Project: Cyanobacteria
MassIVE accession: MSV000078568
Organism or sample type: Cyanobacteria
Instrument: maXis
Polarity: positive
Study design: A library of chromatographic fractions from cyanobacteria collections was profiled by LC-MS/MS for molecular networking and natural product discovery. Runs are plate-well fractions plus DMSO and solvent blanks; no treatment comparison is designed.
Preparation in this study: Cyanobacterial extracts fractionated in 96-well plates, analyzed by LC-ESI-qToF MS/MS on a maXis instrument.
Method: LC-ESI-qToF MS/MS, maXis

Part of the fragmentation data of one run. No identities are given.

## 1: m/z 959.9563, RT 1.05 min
<mz>135.0599 216.9066 286.1933 673.8768 697.2902 764.6145 816.6130 841.1773 856.6136 871.5497 942.4571 959.9636</mz>
<relInt>7 7 6 7 8 6 8 10 8 8 6 100</relInt>

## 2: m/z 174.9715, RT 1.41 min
<mz>97.9940 98.9906 99.9835 100.0796 106.9997 107.9988 109.0850 116.0052 116.0546 117.0040 120.9379 123.0063 125.0092 126.0110 137.0020 145.9526 145.9718 146.0075 156.9648 158.9544 170.0000 173.0740</mz>
<relInt>22 17 7 6 72 12 6 100 7 11 6 6 13 8 59 7 6 49 9 6 6 10</relInt>

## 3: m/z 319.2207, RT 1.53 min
<mz>53.0215 95.9721 99.9392 114.0353 116.9699 147.9551 162.9736 163.9769 180.8917 180.9843 181.9903 188.9688 198.9999 229.0791 240.8697 240.9879 241.9913 242.9790 256.9349 295.0075 299.1515 319.2234</mz>
<relInt>7 8 6 7 6 6 100 17 7 20 18 6 7 7 6 79 16 7 7 8 7 21</relInt>

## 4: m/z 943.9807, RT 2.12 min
<mz>230.9115 298.8731 416.3603 439.9890 456.8764 748.6897 750.6897 763.5976 790.9466 794.7462 804.2454 808.3371 810.8231 845.3338 885.6442 928.2574 940.9252 943.9929</mz>
<relInt>9 10 10 9 8 8 7 9 8 10 12 8 8 7 10 7 8 100</relInt>

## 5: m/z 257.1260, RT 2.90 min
<mz>102.0090 158.1098 161.1297 165.0924 168.1057 179.1035 182.0391 188.0384 196.0793 201.1052 213.1004 220.1045 228.0897 229.0983 229.1298 240.1073 241.1539 242.1032 243.1067 255.1140 255.1503 257.1280</mz>
<relInt>7 7 7 7 7 25 7 8 7 9 13 7 12 13 18 8 11 12 10 9 8 100</relInt>

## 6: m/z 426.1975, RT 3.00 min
<mz>110.0578 138.9713 191.2038 199.1473 228.9584 237.0729 245.1604 257.1374 263.1288 271.1274 308.1759 310.1631 311.1804 320.1263 323.1496 326.3093 331.1339 361.1118 367.8448 406.2454 423.2209 426.2011</mz>
<relInt>7 7 7 9 8 7 10 6 7 7 28 9 7 8 7 7 8 8 7 9 7 100</relInt>

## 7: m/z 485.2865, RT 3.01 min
<mz>145.0977 173.1334 225.1945 227.1521 273.0809 294.1478 305.0354 337.2401 338.2595 346.0716 368.8915 383.3734 393.9633 413.2686 413.3232 418.8893 430.2962 455.5194 466.3061 467.3170 470.2824 485.2864</mz>
<relInt>39 31 33 31 32 34 34 55 48 32 32 33 32 100 36 50 31 42 37 43 64 39</relInt>

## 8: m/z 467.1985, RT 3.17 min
<mz>121.0998 123.1166 139.0065 165.1307 168.0489 179.0732 193.0245 203.1102 209.1400 221.1095 241.1662 245.1885 248.1475 249.1513 259.1087 289.1400 324.2296 345.1328 347.1091 360.2312 412.2809 467.2027</mz>
<relInt>11 9 10 9 10 10 9 10 9 9 10 11 100 24 9 9 12 10 11 9 21 49</relInt>

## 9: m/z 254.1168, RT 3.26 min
<mz>112.0798 123.1165 144.0711 148.0325 164.9827 165.1308 181.0817 186.0649 189.1626 201.1888 208.1417 215.1397 223.0255 223.9747 231.9042 232.0709 233.0968 249.1938 250.2915 252.1843 252.2412 254.1179</mz>
<relInt>6 5 5 5 6 5 5 6 5 5 6 7 5 5 5 5 6 5 5 5 11 100</relInt>

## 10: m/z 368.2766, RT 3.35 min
<mz>111.1168 136.1165 186.1055 189.0740 193.1129 200.0948 204.9352 221.0414 223.1235 225.1735 226.0824 243.1110 250.2536 258.1292 262.0482 268.2642 274.0321 307.1628 308.2102 309.0983 330.1422 368.2797</mz>
<relInt>9 10 10 9 10 12 9 9 8 8 8 9 8 8 11 9 9 8 9 9 9 100</relInt>

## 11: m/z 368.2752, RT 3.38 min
<mz>111.0811 111.1168 119.0910 136.9700 169.0980 176.1158 219.0927 251.1990 273.0972 275.1237 302.0912 308.9758 309.1858 310.9310 323.1245 329.1689 329.7842 333.2340 335.1733 349.1959 351.2743 368.2767</mz>
<relInt>7 10 11 8 7 7 10 8 7 7 8 8 8 8 8 8 7 8 8 8 7 100</relInt>

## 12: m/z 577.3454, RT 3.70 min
<mz>131.0835 138.0391 191.1021 253.1557 264.0499 265.0469 306.1838 314.1967 320.3759 347.1261 363.1346 391.2307 400.2339 409.0013 423.1449 446.8113 470.8970 472.2368 474.2241 519.9799 528.5014 577.3510</mz>
<relInt>6 6 6 6 6 6 7 7 9 6 7 6 8 6 6 6 8 6 6 6 8 100</relInt>

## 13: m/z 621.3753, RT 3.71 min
<mz>160.1208 172.0772 259.1441 310.3842 335.1810 361.1802 366.0570 408.2691 418.8815 437.0045 437.1917 439.3042 449.0902 459.7860 461.1142 463.2536 540.0159 548.1494 562.3357 563.2233 592.2590 621.3775</mz>
<relInt>6 7 7 6 6 6 7 9 6 5 5 7 6 6 5 6 10 6 8 7 11 100</relInt>

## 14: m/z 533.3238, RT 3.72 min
<mz>109.0642 120.0880 191.0856 197.0856 226.9393 246.1245 249.0777 256.1603 273.8479 287.1132 296.0032 310.2389 387.1238 396.0601 398.2019 400.3295 467.8141 474.7097 501.9848 502.4932 531.3613 533.3262</mz>
<relInt>8 8 9 9 7 8 7 7 8 8 8 8 9 8 10 8 8 7 7 8 8 100</relInt>

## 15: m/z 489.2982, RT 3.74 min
<mz>116.0611 152.9448 165.1231 169.1033 185.0239 193.0356 203.0989 206.0909 229.0773 274.0718 289.9360 296.9901 323.3645 327.1693 389.1980 391.8962 393.7067 409.2173 412.0862 437.3081 477.3280 489.3055</mz>
<relInt>7 8 7 7 8 8 8 8 8 8 7 9 8 9 9 7 9 14 9 8 8 100</relInt>

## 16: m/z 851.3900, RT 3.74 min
<mz>159.8640 175.9865 232.1316 277.1579 318.1745 318.7783 320.9995 361.1952 423.7509 436.1685 436.8130 437.1927 438.1284 438.1982 439.1950 442.1661 471.1431 626.2706 670.8318 716.5940 733.3132 807.9922</mz>
<relInt>5 3 3 3 4 5 4 3 4 4 3 100 3 19 11 3 4 4 3 3 4 11</relInt>

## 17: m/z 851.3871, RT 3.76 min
<mz>145.0954 207.1004 258.7661 271.2292 283.1073 292.2824 436.8296 437.1950 438.2011 439.2037 441.3546 470.8667 492.2090 533.2935 574.9455 695.9767 709.1598 755.3254 807.9498 808.0017 809.0134 809.8701</mz>
<relInt>4 4 4 4 4 6 4 100 29 7 4 4 4 4 5 4 5 4 4 12 4 4</relInt>

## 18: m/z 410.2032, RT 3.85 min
<mz>119.0899 177.0759 191.0963 191.1459 226.2141 268.1272 284.2233 290.2485 290.9601 305.0700 308.1088 308.1705 309.1823 310.0367 310.1743 311.0890 313.0368 355.2507 394.1527 408.2702 408.3256 410.2058</mz>
<relInt>5 4 4 5 8 4 5 9 5 5 4 20 5 5 10 5 5 4 4 31 5 100</relInt>

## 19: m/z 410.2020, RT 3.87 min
<mz>139.0252 159.1199 172.0874 175.1080 199.1135 205.1319 209.1344 222.9155 226.2154 268.2642 271.1667 290.2401 308.1745 313.1777 316.2778 326.9207 335.9317 340.4078 346.1863 401.0382 408.2741 410.2054</mz>
<relInt>5 5 6 5 6 5 6 5 16 5 5 13 18 6 6 5 6 6 6 6 20 100</relInt>

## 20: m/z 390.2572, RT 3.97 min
<mz>77.9644 124.1214 183.0636 193.0821 202.0592 214.0434 222.1139 248.2003 250.2179 261.1084 269.2692 270.2695 290.2447 299.1443 310.8925 311.9111 313.0298 329.1774 347.1721 353.0672 369.2432 390.2621</mz>
<relInt>5 6 5 9 5 6 6 17 7 6 8 5 16 5 6 5 5 6 5 5 5 100</relInt>

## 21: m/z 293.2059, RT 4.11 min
<mz>125.0631 133.9426 142.1686 152.1089 160.1321 181.0896 192.9939 203.0534 207.0942 235.1376 237.9900 240.0639 248.0890 261.1919 264.7486 265.2249 270.9340 273.0939 273.1400 273.2222 291.1920 293.2090</mz>
<relInt>5 7 6 6 12 5 6 5 14 7 5 5 7 7 7 5 6 8 5 8 13 100</relInt>

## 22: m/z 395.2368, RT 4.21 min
<mz>133.0916 143.1765 151.1163 180.0732 187.0705 216.0278 231.1317 263.1660 274.9090 278.1226 291.1640 292.1611 293.2042 299.1854 309.1738 315.1918 327.1876 328.1922 361.1742 393.2040 393.2901 395.2410</mz>
<relInt>7 7 7 6 8 8 7 7 8 7 28 9 25 7 39 18 33 10 7 8 12 100</relInt>

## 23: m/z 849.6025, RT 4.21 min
<mz>204.1125 219.0514 255.1415 291.1619 292.1669 293.2083 309.1744 310.1766 315.1893 327.1832 327.2344 328.1865 329.1849 331.1698 345.1926 355.1268 499.8191 509.7684 543.9302 579.3936 580.3981 581.3938</mz>
<relInt>4 4 4 41 6 4 60 12 10 50 4 5 6 4 5 4 4 5 4 100 34 14</relInt>

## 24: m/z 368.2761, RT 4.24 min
<mz>128.0251 137.0609 159.8034 185.1293 197.0378 217.2025 226.2130 236.1635 255.0240 259.9999 268.2624 269.2731 289.1296 291.1577 293.2077 307.1290 311.1591 327.1869 337.1693 358.0056 362.7738 368.2804</mz>
<relInt>8 8 8 11 8 8 14 10 9 9 8 10 8 9 100 11 10 9 9 11 9 16</relInt>

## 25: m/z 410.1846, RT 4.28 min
<mz>131.9461 136.9969 168.9479 235.0912 257.1197 269.1450 272.8374 290.2437 291.2474 294.2044 294.8773 301.9148 308.1731 309.1805 310.1764 311.1837 327.1438 331.1454 331.1916 408.1915 408.2747 410.1881</mz>
<relInt>7 7 7 7 9 8 7 10 9 7 7 7 63 14 21 7 9 10 7 100 39 61</relInt>

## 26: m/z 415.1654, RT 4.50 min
<mz>114.0543 136.9095 159.0421 160.9074 161.1928 177.0865 197.0100 200.0695 257.1029 273.0710 273.2683 275.1238 291.1605 321.0243 327.7490 339.2074 387.3859 399.1353 410.3505 413.1695 413.2613 415.1688</mz>
<relInt>10 8 9 8 11 9 9 9 11 8 9 8 11 11 8 11 8 9 8 100 12 44</relInt>

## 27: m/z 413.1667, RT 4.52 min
<mz>97.9533 124.0834 211.0644 221.1359 221.7757 239.0963 240.0942 247.0838 257.1060 257.1355 258.1089 307.1555 322.2376 325.1662 343.1820 372.2204 375.1483 385.1481 395.1595 410.2833 411.2940 413.1701</mz>
<relInt>2 2 2 3 3 4 2 3 3 3 3 5 2 8 3 2 4 2 2 4 3 100</relInt>

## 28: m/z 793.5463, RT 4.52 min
<mz>184.1313 279.1558 290.2456 291.2473 297.1852 346.0120 354.2384 375.1598 391.2654 406.2681 408.1142 408.1939 408.2703 408.3541 409.2055 409.2754 410.2029 413.1671 477.1794 608.1582 751.0037 793.5508</mz>
<relInt>3 3 56 14 4 3 3 3 4 3 3 6 100 3 5 46 4 7 3 3 3 19</relInt>

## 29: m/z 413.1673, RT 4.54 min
<mz>171.0287 185.0451 195.0646 211.0804 215.1334 215.1743 221.0824 239.0943 257.1079 275.1159 307.1540 325.1691 332.1952 343.1885 347.1714 381.0536 393.2123 393.2389 410.1825 410.2564 411.2470 413.1690</mz>
<relInt>7 7 7 7 8 8 7 13 22 13 11 20 7 8 8 8 7 9 8 9 9 100</relInt>

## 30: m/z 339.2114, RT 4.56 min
<mz>97.0688 121.0623 146.9397 165.1268 168.8236 193.1292 194.1278 213.2460 235.1312 235.2127 236.1348 239.0958 291.1929 292.1921 301.2612 319.2615 321.0963 321.2746 321.3413 337.1042 337.2716 339.2150</mz>
<relInt>5 9 5 9 5 5 6 4 100 4 11 7 40 13 5 10 5 15 4 7 14 27</relInt>

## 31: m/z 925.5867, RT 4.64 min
<mz>216.1069 233.1103 239.0960 245.1128 257.1120 273.1024 275.1204 307.1595 313.1747 314.1821 325.1685 331.1837 332.1856 353.1665 611.3817 635.3735 639.3826 640.3831 641.3825 922.0107 923.0137 924.0164</mz>
<relInt>5 7 5 11 16 6 6 6 33 6 8 24 7 23 14 6 100 35 10 87 30 8</relInt>

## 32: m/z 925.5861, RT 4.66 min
<mz>239.0979 245.1132 257.1131 258.1152 313.1748 314.1750 325.1677 331.1834 332.1870 343.1797 353.1686 354.1690 611.3798 612.3870 621.3802 639.3813 640.3845 641.3798 789.9752 922.0098 923.0090 924.0105</mz>
<relInt>7 14 30 6 34 7 8 26 9 6 25 9 12 6 5 100 34 11 5 91 41 8</relInt>

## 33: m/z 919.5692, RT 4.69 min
<mz>251.0537 257.1124 273.0898 279.0880 295.0924 313.1735 325.1310 331.1859 347.1563 353.1674 461.2113 462.2296 501.2468 529.2896 530.2716 633.3627 634.3644 635.3627 639.3801 677.9855 789.9904 790.9854</mz>
<relInt>12 27 14 15 12 49 17 37 30 22 32 16 13 16 23 100 37 21 74 38 27 12</relInt>

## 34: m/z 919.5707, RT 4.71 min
<mz>229.0342 245.1118 279.0851 307.1548 309.1988 313.1734 347.1537 353.1703 433.1828 461.2273 501.2430 517.2774 529.2861 598.3580 615.3521 633.3617 634.3631 635.3700 637.3450 639.3792 677.9754 789.9911</mz>
<relInt>21 13 17 16 14 39 23 26 32 15 32 14 25 14 17 70 36 30 19 100 25 40</relInt>

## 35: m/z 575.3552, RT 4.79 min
<mz>81.0790 149.0908 155.9073 195.0395 207.1014 229.0935 235.1250 250.8738 276.1443 291.1933 292.1960 292.2978 293.1003 293.2061 293.8217 305.1703 309.2037 310.2006 325.1646 400.1810 447.2056 528.5045</mz>
<relInt>2 2 2 2 2 2 3 2 2 100 16 2 2 4 2 4 11 4 4 2 2 2</relInt>

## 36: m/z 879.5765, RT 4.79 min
<mz>195.0877 223.1158 291.1720 307.1574 309.1881 313.1803 325.1671 326.1688 327.1999 343.1781 344.1819 367.1930 369.1964 463.2923 479.2677 491.3218 575.3593 593.3679 594.3754 595.3878 596.4032 877.4959</mz>
<relInt>16 18 25 52 12 35 81 25 21 47 16 23 15 24 26 26 34 100 29 15 13 15</relInt>

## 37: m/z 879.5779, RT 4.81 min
<mz>223.1272 259.1439 291.1807 307.1575 309.1863 313.1736 325.1654 326.1730 327.1991 343.1789 367.1964 368.1995 395.2237 463.2987 479.2644 575.3634 576.3632 577.3873 593.3748 594.3735 595.3783 599.3909</mz>
<relInt>16 17 17 65 40 32 100 20 18 47 23 16 16 23 24 29 28 15 81 24 15 16</relInt>

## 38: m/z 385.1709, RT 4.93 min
<mz>93.0733 114.0520 153.0282 155.0512 182.2295 191.1484 207.0977 209.1965 235.1309 251.1010 287.8989 291.1884 293.6923 295.1539 307.1592 308.9199 309.2037 310.2058 311.0851 311.1975 325.1716 368.2764</mz>
<relInt>2 2 2 2 2 3 31 3 9 2 2 8 3 3 4 3 100 22 3 2 4 2</relInt>

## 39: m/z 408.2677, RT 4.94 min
<mz>135.1221 153.0553 207.0986 211.1065 217.0821 227.0498 229.0753 234.1216 240.1347 257.1089 275.1176 275.1994 290.2408 291.2621 307.1507 309.2032 310.2048 331.1896 369.3270 390.3015 406.2506 408.2733</mz>
<relInt>9 13 14 9 16 9 26 10 9 13 10 16 21 10 15 100 15 16 9 9 17 32</relInt>

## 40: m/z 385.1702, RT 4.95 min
<mz>123.1208 135.1175 149.0946 181.0868 201.0672 207.0995 213.0820 226.2160 229.0687 235.1313 236.1339 239.0134 239.0935 247.0867 252.0260 263.1995 291.1869 309.2026 310.2041 325.1650 343.1790 368.2709</mz>
<relInt>4 4 5 3 3 18 4 8 3 25 4 4 5 3 3 3 5 100 12 5 6 6</relInt>

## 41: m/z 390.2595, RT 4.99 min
<mz>149.0257 149.0934 207.0944 229.0787 235.1283 249.0585 265.0432 290.2422 291.1897 291.2469 292.1925 293.1981 307.0824 309.2020 310.2085 311.2107 325.1705 348.2554 349.0621 357.2942 369.1875 390.2634</mz>
<relInt>28 11 14 10 39 12 10 24 12 12 15 10 17 90 100 19 19 12 20 11 21 56</relInt>

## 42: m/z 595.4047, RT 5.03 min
<mz>121.0607 149.0929 150.1086 153.1193 183.1394 194.1275 207.1005 229.2684 235.1311 236.1385 239.1025 247.0823 291.1975 301.0989 305.1149 307.1996 309.2029 310.2051 311.1968 325.1696 343.1773 463.2097</mz>
<relInt>3 3 3 2 3 3 21 2 20 4 4 2 5 2 2 2 100 25 3 5 5 2</relInt>

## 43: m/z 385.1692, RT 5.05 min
<mz>89.8717 109.0639 121.0646 131.0148 138.0856 149.0935 155.1008 195.8605 206.0991 207.1028 223.1797 235.1303 239.1056 291.1669 291.1996 292.0846 309.2045 310.2056 325.1749 326.1507 366.9517 368.2682</mz>
<relInt>5 5 5 5 5 5 5 6 6 26 6 16 5 5 7 5 100 14 10 5 5 6</relInt>

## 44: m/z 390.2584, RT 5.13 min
<mz>114.0584 115.0233 130.8986 139.0813 150.0270 164.8083 194.1290 236.1432 290.2447 291.2461 292.1933 292.2500 293.2558 309.2048 310.2038 311.2043 312.2059 313.2688 316.1216 332.1590 388.2268 390.2607</mz>
<relInt>3 3 3 3 4 3 3 3 65 14 4 5 4 12 24 5 4 3 4 3 3 100</relInt>

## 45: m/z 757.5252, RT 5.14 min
<mz>77.9362 194.1040 234.8651 290.2467 291.2477 292.2444 321.3270 331.1989 341.3370 359.8642 387.2420 390.2607 391.2624 392.2742 399.1546 433.2834 451.9998 453.1642 527.9467 597.6412 626.2045 712.9582</mz>
<relInt>5 5 6 47 16 6 5 6 5 5 5 100 30 9 6 6 6 5 6 5 6 6</relInt>

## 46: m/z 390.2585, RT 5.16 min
<mz>151.1162 156.8557 163.0679 198.1147 207.1347 224.1352 230.0737 235.1198 236.1314 247.0850 269.2721 288.1776 290.2460 291.2502 305.1357 309.2005 310.2044 311.2100 328.1828 349.0609 387.2874 390.2620</mz>
<relInt>2 2 3 2 2 2 2 2 2 2 2 2 48 12 3 13 6 4 3 4 2 100</relInt>

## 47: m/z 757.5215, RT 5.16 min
<mz>193.0601 216.1067 235.9737 269.0990 269.9943 279.0592 290.2443 291.2468 309.2065 321.1951 381.2635 383.1309 390.2606 391.2619 413.1487 421.1525 430.2068 432.2619 433.2795 485.0239 563.1087 687.0884</mz>
<relInt>5 6 7 6 8 7 53 17 11 7 5 6 100 26 6 7 6 11 8 6 6 5</relInt>

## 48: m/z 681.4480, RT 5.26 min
<mz>142.9884 145.8442 179.1024 271.1240 290.2457 306.1764 309.2012 310.2120 332.1593 347.1866 377.2300 378.2394 383.7278 390.1326 394.9354 395.2408 396.2462 397.2529 454.2414 542.9791 571.6329 620.8229</mz>
<relInt>8 7 6 8 8 6 29 10 7 7 11 7 8 7 7 100 51 11 8 7 7 7</relInt>

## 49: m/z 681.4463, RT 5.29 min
<mz>151.0772 165.0641 207.1029 242.0074 246.1836 291.1331 309.2066 311.2011 322.8274 323.8760 343.1856 377.2328 392.2661 394.1762 395.1568 395.2416 396.2452 397.2364 402.9533 466.1359 474.2537 565.8942</mz>
<relInt>4 5 6 5 5 4 11 6 4 4 4 13 4 4 4 100 20 6 5 5 5 5</relInt>

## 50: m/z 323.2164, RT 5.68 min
<mz>109.1014 122.1049 125.1142 139.0744 163.1033 166.0976 177.1235 185.0453 190.1483 203.1837 207.0995 207.8056 208.1008 222.9658 244.9764 264.2241 303.8821 305.2086 306.2146 321.1551 321.2389 323.2178</mz>
<relInt>4 3 3 4 4 4 3 3 3 3 100 3 9 3 3 5 3 5 4 3 13 36</relInt>

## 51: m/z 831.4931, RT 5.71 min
<mz>213.1676 288.9197 300.1672 306.1553 307.2019 366.2086 367.1080 367.2231 368.2259 369.2439 427.2456 428.2567 429.2485 543.9578 548.7728 662.5929 693.4365 727.7281 729.7429 736.9166 741.8576 749.9731</mz>
<relInt>6 8 7 6 8 8 6 63 33 10 100 29 7 5 5 6 7 6 6 5 6 6</relInt>

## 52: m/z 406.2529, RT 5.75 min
<mz>130.0599 137.0469 163.1494 203.1469 221.9863 223.9879 234.1188 248.1629 250.2493 266.2447 277.2107 281.7557 285.2181 286.2154 303.2143 328.1598 332.1791 334.2371 345.0946 373.2636 388.2432 406.2573</mz>
<relInt>6 4 4 5 7 7 6 8 5 8 5 4 7 4 8 4 6 18 5 5 8 100</relInt>

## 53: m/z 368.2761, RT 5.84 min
<mz>109.1014 113.0595 114.0562 132.0625 149.1337 158.9315 168.8133 177.1620 181.1189 232.9254 237.2158 248.9014 268.2650 269.2624 277.0681 291.1466 293.1605 298.9547 307.9794 339.0575 344.1818 368.2787</mz>
<relInt>7 7 11 19 6 8 6 6 6 6 11 6 13 7 6 7 7 7 7 6 7 100</relInt>

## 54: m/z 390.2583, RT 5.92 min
<mz>93.0752 120.0854 136.0397 140.0453 177.0067 189.0409 197.0543 290.2411 300.3050 313.1747 317.6698 346.2707 347.2774 349.1693 367.1764 367.8326 372.0780 372.2489 373.2046 373.2508 388.2448 390.2629</mz>
<relInt>2 2 5 2 1 2 1 2 2 1 2 12 4 3 1 2 2 3 2 4 2 100</relInt>

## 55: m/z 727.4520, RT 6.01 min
<mz>197.1577 330.2357 335.0089 347.2975 359.1698 361.1913 375.1942 381.1935 390.2587 395.0101 408.2600 432.9438 499.9076 505.0695 507.3801 519.2754 557.0841 591.2795 640.8016 652.4164 697.1990 727.4587</mz>
<relInt>6 4 5 5 4 5 4 5 15 5 4 5 5 4 4 4 5 5 5 5 5 100</relInt>

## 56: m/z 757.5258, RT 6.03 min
<mz>172.1472 189.0765 290.2454 291.1294 291.2487 305.1287 346.2755 351.1917 366.1741 382.8818 390.2626 391.2646 392.2622 423.2666 441.0568 467.2706 473.2699 586.6234 661.2560 679.2642 680.7537 757.5233</mz>
<relInt>3 2 19 2 11 3 3 2 2 3 100 20 7 2 3 3 3 3 4 3 2 10</relInt>

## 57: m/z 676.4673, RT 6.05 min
<mz>136.0420 143.9824 173.0990 175.7829 195.9328 197.1885 247.2148 272.1832 290.2427 301.7415 319.2041 329.1876 346.2697 350.1035 363.2929 390.2589 391.2638 392.2663 494.7457 526.3472 562.7921 580.8434</mz>
<relInt>8 10 9 11 8 9 11 8 46 8 9 9 22 10 10 100 44 17 12 10 12 9</relInt>

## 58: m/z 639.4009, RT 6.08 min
<mz>155.0686 167.0645 181.1001 185.1291 189.1203 193.0518 213.1123 239.0932 271.1663 305.1531 327.1674 338.2357 357.2074 363.2703 412.2752 455.0516 465.2680 487.7496 553.2886 572.9512 574.1285 639.4069</mz>
<relInt>3 3 3 3 3 3 3 3 4 3 4 4 3 3 3 4 4 4 5 4 3 100</relInt>

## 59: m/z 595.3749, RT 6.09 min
<mz>135.1174 153.0922 193.0518 223.1470 244.1296 264.2595 285.1364 309.2449 337.1836 353.2088 386.7001 389.0559 393.1690 491.2415 509.2804 511.2115 529.1685 561.0891 567.3246 574.3193 591.5894 595.3832</mz>
<relInt>9 8 8 9 6 7 7 7 8 6 8 7 10 7 6 7 6 7 8 6 6 100</relInt>

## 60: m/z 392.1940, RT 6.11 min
<mz>123.0104 135.1128 177.9906 181.1644 206.9714 239.0989 247.1192 252.1365 253.1146 275.1239 290.2438 291.2493 346.2699 347.2747 349.3741 351.1603 352.7451 353.1997 369.1717 372.2527 390.2603 392.1964</mz>
<relInt>1 1 1 1 1 1 1 1 1 2 7 2 4 2 1 1 1 3 1 2 27 100</relInt>

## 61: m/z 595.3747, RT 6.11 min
<mz>93.0637 147.1183 176.1446 185.0777 186.0890 210.1619 213.0513 231.0982 250.8802 312.1637 335.2020 337.2347 377.1900 391.2062 392.1870 393.2006 469.2534 509.2713 510.2789 575.2593 592.2576 595.3801</mz>
<relInt>4 4 4 4 5 6 4 5 4 4 4 8 5 5 4 8 4 10 6 5 4 100</relInt>

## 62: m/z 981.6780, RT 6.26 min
<mz>181.0493 211.0621 229.0755 230.0722 243.0960 247.0849 257.1081 275.1138 335.1908 336.1965 353.2005 354.2057 359.2144 371.2087 383.1755 385.1727 495.2952 631.4230 667.4445 668.4454 669.4431 673.4515</mz>
<relInt>12 47 49 18 12 17 10 17 38 16 59 21 16 15 27 14 10 13 100 71 15 16</relInt>

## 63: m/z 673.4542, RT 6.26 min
<mz>131.0080 182.9987 188.0786 197.1299 205.0840 211.0632 215.0586 217.0782 246.1115 257.1099 313.1704 337.2357 341.2088 343.2151 353.1865 359.2158 360.2202 361.2337 376.2014 383.1586 392.1958 430.6694</mz>
<relInt>10 9 10 10 10 9 16 17 10 19 10 11 21 10 9 100 30 10 10 11 16 12</relInt>
